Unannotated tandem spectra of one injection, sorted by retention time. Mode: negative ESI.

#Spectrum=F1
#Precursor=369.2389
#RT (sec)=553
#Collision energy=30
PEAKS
79.8952 | 99
218.9473 | 94
233.0695 | 100
356.9289 | 98
END

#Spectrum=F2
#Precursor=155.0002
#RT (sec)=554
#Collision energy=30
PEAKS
72.9916 | 100
73.0279 | 10
109.1439 | 8
113.0596 | 8
END

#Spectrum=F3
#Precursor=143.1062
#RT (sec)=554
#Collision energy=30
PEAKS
81.5331 | 20
124.2317 | 18
130.4916 | 19
143.1059 | 100
END

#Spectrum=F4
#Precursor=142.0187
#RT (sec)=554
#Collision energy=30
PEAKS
73.0321 | 75
76.0893 | 85
79.0611 | 92
82.0353 | 71
83.9847 | 85
84.0821 | 100
89.9328 | 76
93.9123 | 96
94.0234 | 79
95.8711 | 79
95.9213 | 82
95.9309 | 73
95.9388 | 96
97.1110 | 81
99.8529 | 71
108.9650 | 82
111.8978 | 81
124.0215 | 97
126.1129 | 85
127.0016 | 78
129.9253 | 77
130.8863 | 77
132.0481 | 83
END

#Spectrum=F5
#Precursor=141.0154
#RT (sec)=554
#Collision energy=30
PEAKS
78.0500 | 81
78.9392 | 86
79.1062 | 79
80.9440 | 85
86.0257 | 87
89.9308 | 92
91.0063 | 84
96.0857 | 78
99.1174 | 90
117.1067 | 86
120.8936 | 84
127.0788 | 100
132.9469 | 93
136.1719 | 86
END

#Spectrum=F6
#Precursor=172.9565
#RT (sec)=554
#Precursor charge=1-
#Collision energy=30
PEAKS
76.9683 | 2
154.9152 | 2
154.9458 | 100
154.9852 | 1
172.9565 | 20
END

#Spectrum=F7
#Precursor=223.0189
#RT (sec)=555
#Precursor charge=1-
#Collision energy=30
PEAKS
99.0050 | 4
141.0154 | 100
141.0524 | 4
END

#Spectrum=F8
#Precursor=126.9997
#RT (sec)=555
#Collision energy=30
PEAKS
70.9342 | 86
70.9847 | 74
73.0669 | 67
75.0700 | 87
77.0279 | 100
78.0446 | 87
81.0957 | 69
85.9749 | 71
88.1233 | 74
89.9410 | 80
96.0772 | 82
100.0193 | 63
104.0843 | 72
105.0532 | 81
113.0045 | 78
117.1521 | 70
121.8744 | 89
122.1251 | 79
124.8563 | 80
125.1677 | 79
END

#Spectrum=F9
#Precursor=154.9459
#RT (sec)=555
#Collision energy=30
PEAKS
72.9915 | 15
73.0278 | 2
82.9137 | 1
154.9458 | 100
END

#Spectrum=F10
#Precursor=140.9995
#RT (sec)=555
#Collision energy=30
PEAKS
78.0863 | 100
84.4464 | 99
END

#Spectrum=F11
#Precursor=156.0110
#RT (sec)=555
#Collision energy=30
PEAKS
70.8962 | 1
78.9715 | 2
79.9795 | 2
92.0490 | 48
156.0110 | 100
END

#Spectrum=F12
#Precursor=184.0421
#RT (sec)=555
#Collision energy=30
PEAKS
76.9684 | 7
94.9791 | 4
143.1665 | 1
166.0312 | 10
182.0265 | 3
184.0422 | 100
END

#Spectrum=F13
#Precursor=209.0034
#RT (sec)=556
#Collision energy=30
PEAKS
74.0389 | 2
76.9686 | 4
84.9893 | 4
126.9996 | 100
127.0358 | 3
141.0153 | 19
154.1345 | 3
154.9474 | 3
166.9830 | 5
198.0472 | 13
END

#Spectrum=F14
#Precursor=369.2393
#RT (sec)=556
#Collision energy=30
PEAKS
108.9873 | 46
108.9958 | 47
199.9456 | 100
225.2719 | 57
352.7250 | 53
END

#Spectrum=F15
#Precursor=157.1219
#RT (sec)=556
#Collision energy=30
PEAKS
75.0073 | 30
89.0223 | 8
93.0523 | 5
96.9750 | 4
97.0835 | 2
98.9375 | 22
113.0953 | 5
113.9246 | 88
157.1219 | 100
END

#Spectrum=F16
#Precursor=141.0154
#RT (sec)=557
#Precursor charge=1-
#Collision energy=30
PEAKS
79.5035 | 82
82.2528 | 76
120.1120 | 100
END

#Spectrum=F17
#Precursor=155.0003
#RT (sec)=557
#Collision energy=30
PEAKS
72.9915 | 100
73.0280 | 14
79.0975 | 11
94.9790 | 9
102.8981 | 11
END

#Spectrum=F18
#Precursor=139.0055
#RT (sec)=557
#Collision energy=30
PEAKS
89.0068 | 5
96.9585 | 100
97.2307 | 5
127.5971 | 5
134.6524 | 6
139.0058 | 28
END

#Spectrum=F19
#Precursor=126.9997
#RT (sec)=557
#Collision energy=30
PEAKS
74.5076 | 100
END

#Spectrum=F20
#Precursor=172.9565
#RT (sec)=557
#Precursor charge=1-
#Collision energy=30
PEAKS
76.9683 | 2
154.9458 | 100
172.9565 | 21
END

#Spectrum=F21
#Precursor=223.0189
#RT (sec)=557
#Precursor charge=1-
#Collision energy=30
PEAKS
99.0048 | 4
141.0154 | 100
141.0515 | 3
176.9485 | 1
194.9806 | 1
END

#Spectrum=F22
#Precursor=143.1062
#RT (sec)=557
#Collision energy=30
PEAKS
73.4654 | 15
82.9857 | 16
143.1063 | 100
END

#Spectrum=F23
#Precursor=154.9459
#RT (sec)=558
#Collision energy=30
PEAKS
72.9916 | 14
73.0278 | 1
154.9459 | 100
END

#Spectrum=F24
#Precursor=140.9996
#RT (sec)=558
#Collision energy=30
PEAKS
84.3316 | 100
84.4506 | 100
94.7456 | 98
END

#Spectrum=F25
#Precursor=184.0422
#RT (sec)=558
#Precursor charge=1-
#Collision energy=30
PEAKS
76.9685 | 5
94.9790 | 4
123.1447 | 1
159.0678 | 1
166.0313 | 10
182.0267 | 2
184.0421 | 100
END

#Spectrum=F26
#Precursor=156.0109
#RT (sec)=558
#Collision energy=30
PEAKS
78.9581 | 1
78.9718 | 3
79.9798 | 3
92.0490 | 47
93.9586 | 1
156.0109 | 100
END

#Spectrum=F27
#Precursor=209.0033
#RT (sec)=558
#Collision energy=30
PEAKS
76.9684 | 4
84.9894 | 4
99.0047 | 4
126.9998 | 100
127.0360 | 4
141.0153 | 25
163.1397 | 3
166.9822 | 12
191.0560 | 4
201.1487 | 5
END

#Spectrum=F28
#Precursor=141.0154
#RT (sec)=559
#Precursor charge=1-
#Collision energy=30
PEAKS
72.0585 | 91
80.8961 | 73
84.9393 | 71
85.9734 | 68
86.1096 | 76
95.9407 | 100
97.9403 | 94
103.9904 | 67
105.9911 | 97
107.9341 | 88
126.0273 | 94
END

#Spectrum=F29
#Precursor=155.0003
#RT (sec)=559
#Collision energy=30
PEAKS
72.9915 | 100
73.0276 | 16
80.9707 | 11
132.0681 | 9
END

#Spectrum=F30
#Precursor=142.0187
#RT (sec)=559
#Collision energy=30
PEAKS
86.6736 | 81
102.2589 | 100
105.5472 | 82
107.1719 | 81
END

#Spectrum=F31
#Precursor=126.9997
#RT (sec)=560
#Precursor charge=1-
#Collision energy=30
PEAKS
111.1406 | 100
END

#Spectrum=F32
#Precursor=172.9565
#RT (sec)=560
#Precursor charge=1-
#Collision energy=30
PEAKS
76.9685 | 2
154.9458 | 100
154.9763 | 1
172.9565 | 20
END

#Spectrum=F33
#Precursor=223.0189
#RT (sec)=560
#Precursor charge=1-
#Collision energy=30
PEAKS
99.0048 | 5
141.0154 | 100
141.0512 | 4
201.1479 | 1
END

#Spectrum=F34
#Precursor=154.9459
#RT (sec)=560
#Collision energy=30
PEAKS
72.9917 | 14
73.0279 | 1
154.9459 | 100
END

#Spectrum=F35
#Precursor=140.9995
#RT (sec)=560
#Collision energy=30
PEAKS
72.9039 | 100
96.2975 | 86
102.9463 | 87
END

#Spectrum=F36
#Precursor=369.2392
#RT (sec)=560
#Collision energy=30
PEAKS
76.7807 | 97
103.4687 | 92
114.9560 | 94
192.6245 | 96
210.4612 | 95
233.5541 | 100
END

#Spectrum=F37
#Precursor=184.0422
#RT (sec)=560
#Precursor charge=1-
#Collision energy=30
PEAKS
76.9684 | 5
94.9789 | 4
166.0318 | 10
182.0259 | 2
184.0421 | 100
END

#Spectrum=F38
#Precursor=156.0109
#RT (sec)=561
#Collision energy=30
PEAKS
78.9718 | 2
79.9796 | 2
92.0490 | 48
112.1272 | 1
156.0110 | 100
END

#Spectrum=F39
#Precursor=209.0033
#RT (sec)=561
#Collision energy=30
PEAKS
76.9685 | 4
83.9900 | 3
84.9894 | 4
126.9998 | 100
141.0155 | 23
166.9823 | 5
191.0559 | 12
END

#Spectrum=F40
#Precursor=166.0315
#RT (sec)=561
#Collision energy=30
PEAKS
83.7508 | 93
91.0959 | 100
107.5215 | 95
END

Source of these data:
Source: Homo sapiens
MS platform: Thermo Q Exactive Plus Orbitrap
Material: jejunum lumen supernatant
Time: time point 20
Method: CSH, negative mode
Sample: factor: Time point 20
Data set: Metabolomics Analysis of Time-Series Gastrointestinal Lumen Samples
